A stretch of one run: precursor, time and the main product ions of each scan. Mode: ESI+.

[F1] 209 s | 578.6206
141.1014 : 100
169.0970 : 75
156.0767 : 59
110.0714 : 40
298.1420 : 39
126.0539 : 32
395.1932 : 24
255.1447 : 20
490.2378 : 19
494.2665 : 19
195.1114 : 17
554.9461 : 16
266.1495 : 15
70.0660 : 15
170.1011 : 15
495.2204 : 14
513.2315 : 14
397.2060 : 14
366.1783 : 13
555.2734 : 13
396.1547 : 13
167.1170 : 12
522.5914 : 11
522.9294 : 11
227.0993 : 9
490.5762 : 9
201.0889 : 9
142.1054 : 9

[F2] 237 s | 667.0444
622.0264 : 100
623.0266 : 17
129.1021 : 11
230.1376 : 11
472.2354 : 9
227.1026 : 9
169.0976 : 9
133.0598 : 8
246.1466 : 7
199.1043 : 6
655.0325 : 6
86.0975 : 5
340.1843 : 5
183.1535 : 4
473.2456 : 4
248.1499 : 4
574.2708 : 3

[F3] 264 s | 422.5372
149.0105 : 100
130.9998 : 97
167.0213 : 51
112.9893 : 23
98.9753 : 19
276.9915 : 18

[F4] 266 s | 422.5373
131.0023 : 100
149.0120 : 86
167.0224 : 71
119.0007 : 40
393.9682 : 35
112.9905 : 33
331.9608 : 24
413.9740 : 21

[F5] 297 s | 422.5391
149.0124 : 100
131.0011 : 75
167.0207 : 42
413.9796 : 28
98.9755 : 21
415.9655 : 20

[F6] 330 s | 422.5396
131.0010 : 100
149.0102 : 82
297.4851 : 48
317.4918 : 37
167.0265 : 22
376.5189 : 18
347.5119 : 17
276.4849 : 17

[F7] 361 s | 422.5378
131.0007 : 100
149.0131 : 86
167.0222 : 39
376.5207 : 31
297.4923 : 25
317.5002 : 19

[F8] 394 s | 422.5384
131.0027 : 100
149.0105 : 96
167.0243 : 55
112.9942 : 33

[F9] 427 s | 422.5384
149.0130 : 100
131.0003 : 74
167.0187 : 39
116.9866 : 29

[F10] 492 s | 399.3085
399.3088 : 100
175.0153 : 39
231.0791 : 32
337.2057 : 21
339.2210 : 9
331.2150 : 6
176.0188 : 6
313.2080 : 6

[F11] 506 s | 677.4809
677.4818 : 100
365.1375 : 4
184.0719 : 3
133.0817 : 2

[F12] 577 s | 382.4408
382.4412 : 100
184.0741 : 33
264.2671 : 19
124.9979 : 5

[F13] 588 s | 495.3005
495.3009 : 100
492.5480 : 2

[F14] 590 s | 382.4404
382.4404 : 100
184.0727 : 11
264.2664 : 4
265.2746 : 2
130.1612 : 2

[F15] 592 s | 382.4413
382.4395 : 100
184.0731 : 12
264.2680 : 7
270.3147 : 3
265.2705 : 3

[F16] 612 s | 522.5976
522.5998 : 100
184.0727 : 22
520.5855 : 6
190.8997 : 4

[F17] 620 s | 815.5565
184.0727 : 100
815.5609 : 33
185.0764 : 9
627.5323 : 7
812.6116 : 4
207.9954 : 3
631.5634 : 3
341.3031 : 2
186.0770 : 2

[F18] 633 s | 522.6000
522.5972 : 100
184.0764 : 15
185.0426 : 6
520.5767 : 5

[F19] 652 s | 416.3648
151.0752 : 100
416.3660 : 21
191.1063 : 19
150.0658 : 15
177.0881 : 11
152.0848 : 10
205.1238 : 4

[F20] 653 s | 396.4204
396.4217 : 100
144.1373 : 17

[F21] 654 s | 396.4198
396.4215 : 100
144.1380 : 32

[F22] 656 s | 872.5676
872.5747 : 100
417.2476 : 4
707.4528 : 4
533.3308 : 4
190.9018 : 4
475.2887 : 3
200.1200 : 3
649.4167 : 3
157.1216 : 3
203.0541 : 3
319.2163 : 3
766.4766 : 3
870.1082 : 2
765.4967 : 2
175.1288 : 2

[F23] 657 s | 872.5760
872.5767 : 100
203.0525 : 6
591.3648 : 6
190.9012 : 6
649.4167 : 5
601.5167 : 5
533.3314 : 4
296.0531 : 3
870.6246 : 3
200.1193 : 3
417.2457 : 3
157.1223 : 3
476.2982 : 3
99.0801 : 2
87.0437 : 2
475.2754 : 2
849.5717 : 2

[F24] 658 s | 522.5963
522.5999 : 100
190.8982 : 11
184.0737 : 10
187.0625 : 4
520.5770 : 3

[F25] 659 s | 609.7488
609.7469 : 100
190.9023 : 8

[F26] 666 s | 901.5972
901.5972 : 100
533.3293 : 5
649.4116 : 5
899.6092 : 4
899.1183 : 4
765.4905 : 4
591.3761 : 4
823.5475 : 3
231.0823 : 3
117.0908 : 3
707.4480 : 3
650.4181 : 2
157.1224 : 2
475.2898 : 2
625.5168 : 2
589.3486 : 2
878.5920 : 2

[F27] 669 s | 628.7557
628.7620 : 100
190.9021 : 11
284.8127 : 5

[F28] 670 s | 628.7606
628.7593 : 100
190.9045 : 8
505.3305 : 4
380.2344 : 4
467.8054 : 4

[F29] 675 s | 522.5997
522.5974 : 100
190.9019 : 12
184.0721 : 5
381.3330 : 5
185.0439 : 3
520.5701 : 2

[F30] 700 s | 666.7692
666.7714 : 100
423.2661 : 5
651.4553 : 5
423.7661 : 5
652.0925 : 5
649.4262 : 4
510.3306 : 4
135.0045 : 4
533.3317 : 4
622.0363 : 4
132.9871 : 4
359.2112 : 4
207.0197 : 4
447.2796 : 4
591.3813 : 4
651.4220 : 3
651.7597 : 3
87.0430 : 3

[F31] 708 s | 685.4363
685.4363 : 100
685.2791 : 1

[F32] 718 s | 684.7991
671.1161 : 100
615.5118 : 97
134.9997 : 54
417.2468 : 51
539.3444 : 50
671.4412 : 48
409.2637 : 47

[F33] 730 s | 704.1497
475.2895 : 100
452.2862 : 97
690.1328 : 87
690.4611 : 71
510.3289 : 66
423.2569 : 64
691.1113 : 61
203.0550 : 60
190.9022 : 56
481.3044 : 51
135.0052 : 49
533.3193 : 47
539.3436 : 46

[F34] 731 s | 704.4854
690.4730 : 100
135.0018 : 79
203.0514 : 56
475.2881 : 55
452.2827 : 52
690.1360 : 43
649.4136 : 37
591.3842 : 31
365.2203 : 29
423.2642 : 27
690.8060 : 26
533.3182 : 25
641.5250 : 25

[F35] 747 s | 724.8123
724.8146 : 100
135.0026 : 11
685.4321 : 8
710.1498 : 8
533.3284 : 7
315.0056 : 6
481.3026 : 6
568.8628 : 5
709.4799 : 5
475.2964 : 5
539.8569 : 5

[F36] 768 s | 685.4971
617.5125 : 100
618.5150 : 42
619.5198 : 8

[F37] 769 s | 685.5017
617.5107 : 100
618.5163 : 38
683.4524 : 7
90.9745 : 5
619.5278 : 5

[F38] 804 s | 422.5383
131.0015 : 100
149.0114 : 93
167.0232 : 46
393.9718 : 46
351.9542 : 24
278.9235 : 23
293.8591 : 21

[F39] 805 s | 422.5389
149.0124 : 100
131.0002 : 86
167.0210 : 50
98.9754 : 25
247.9069 : 21
264.9076 : 20
166.9833 : 20
296.9234 : 20
331.9504 : 18
393.9639 : 18

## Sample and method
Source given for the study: food metagenome
Acquired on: maXis
Material: new york strip
Dataset: GFOP - subsets - Qemistree
